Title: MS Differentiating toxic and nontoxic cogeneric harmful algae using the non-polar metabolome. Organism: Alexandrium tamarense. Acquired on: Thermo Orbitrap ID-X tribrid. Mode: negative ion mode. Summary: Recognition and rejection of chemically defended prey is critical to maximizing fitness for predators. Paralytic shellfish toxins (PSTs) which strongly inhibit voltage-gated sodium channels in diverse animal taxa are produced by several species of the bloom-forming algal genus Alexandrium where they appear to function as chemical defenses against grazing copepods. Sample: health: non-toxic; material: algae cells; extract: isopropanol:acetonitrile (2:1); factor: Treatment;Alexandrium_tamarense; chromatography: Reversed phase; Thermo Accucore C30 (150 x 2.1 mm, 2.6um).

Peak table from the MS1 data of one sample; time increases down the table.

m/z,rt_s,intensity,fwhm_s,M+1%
182.987,63,3.0e5,7,-
1009.705,63,1.7e5,6,57
807.436,63,1.2e5,7,61
368.999,63,9.1e4,28,-
180.066,64,1.0e5,6,-
194.989,64,9.2e4,18,-
297.125,64,2.1e5,7,-
534.229,64,1.9e5,8,-
1079.747,64,1.4e5,18,-
373.202,64,1.3e5,12,-
493.318,64,8.7e4,11,-
1067.702,65,4.0e5,11,62
622.359,65,2.9e5,13,35
283.138,65,1.2e5,11,-
638.354,65,1.7e5,13,-
387.286,65,1.3e5,6,-
1103.679,65,1.2e5,9,73
295.137,65,9.0e4,9,-
309.207,66,2.6e5,11,-
351.181,66,2.1e5,9,23
781.287,66,1.6e5,9,-
407.169,66,1.6e5,8,26
341.152,66,1.0e5,16,-
1115.715,66,1.2e5,6,-
236.106,67,1.3e5,7,-
423.152,68,1.3e5,9,-
468.971,68,1.1e5,6,-
629.153,68,1.2e5,13,-
807.490,68,1.2e5,7,-
700.161,68,1.1e5,15,-
226.995,68,1.1e5,21,-
667.309,68,8.9e4,13,-
869.306,68,8.5e4,10,-
657.280,68,8.3e4,14,-
529.258,69,3.7e5,8,26
719.340,69,4.0e5,6,-
1127.724,70,3.7e5,10,56
239.129,70,1.2e5,7,-
785.309,70,8.5e4,7,-
269.130,70,4.8e5,7,-
709.302,70,1.0e5,8,-
441.192,70,1.0e5,13,-
421.155,71,3.9e5,9,25
242.083,71,1.3e5,7,-
545.163,71,1.3e5,8,-
399.158,71,1.0e5,9,-
478.833,71,1.8e5,9,-
454.245,71,1.3e5,10,-
476.835,71,8.5e4,6,-
555.169,71,8.4e4,14,-
480.831,73,1.8e5,9,-
289.181,73,1.6e5,11,-
759.216,73,1.0e5,14,-
303.160,73,8.5e4,22,-
707.305,73,2.9e5,9,48
785.321,73,1.6e5,9,47
671.328,74,1.5e5,9,36
249.150,74,1.5e5,7,-
831.312,74,9.1e4,8,43
590.250,74,2.7e5,6,30
325.202,74,1.8e5,8,-
345.183,74,1.7e5,9,28
339.217,74,1.7e5,11,26
724.378,74,1.1e5,19,-
263.166,74,9.5e4,8,-
699.158,75,2.2e5,15,-
477.175,75,1.1e5,9,43
311.223,75,1.5e5,9,-
313.239,75,1.1e5,14,-
392.161,75,9.8e4,6,-
1391.685,75,9.6e4,4,72
386.101,75,8.2e4,9,-
673.344,76,3.4e5,4,-
552.319,76,1.8e5,10,35
723.375,76,2.3e5,24,-
459.203,76,8.6e4,11,-
208.098,77,3.5e5,7,12
518.968,77,1.5e5,6,-
787.325,77,1.2e5,9,-
837.352,77,1.0e5,6,-
791.280,77,8.1e4,8,-
309.153,78,1.7e5,16,29
939.500,78,1.1e5,7,70
357.207,78,9.2e4,21,-
834.330,78,1.4e5,8,36
849.308,79,1.7e5,9,-
736.340,79,1.2e5,7,-
971.505,79,3.0e5,7,51
711.318,79,2.7e5,9,43
673.344,80,4.6e5,5,49
710.324,80,3.5e5,9,-
833.328,80,3.3e5,8,-
1393.702,80,1.9e5,7,94
359.222,80,1.7e5,11,31
1115.716,80,1.3e5,6,-
239.068,80,1.3e5,9,-
775.431,80,1.4e5,5,-
1347.696,80,1.0e5,3,59
554.333,81,2.2e5,9,35
1229.633,81,1.6e5,3,63
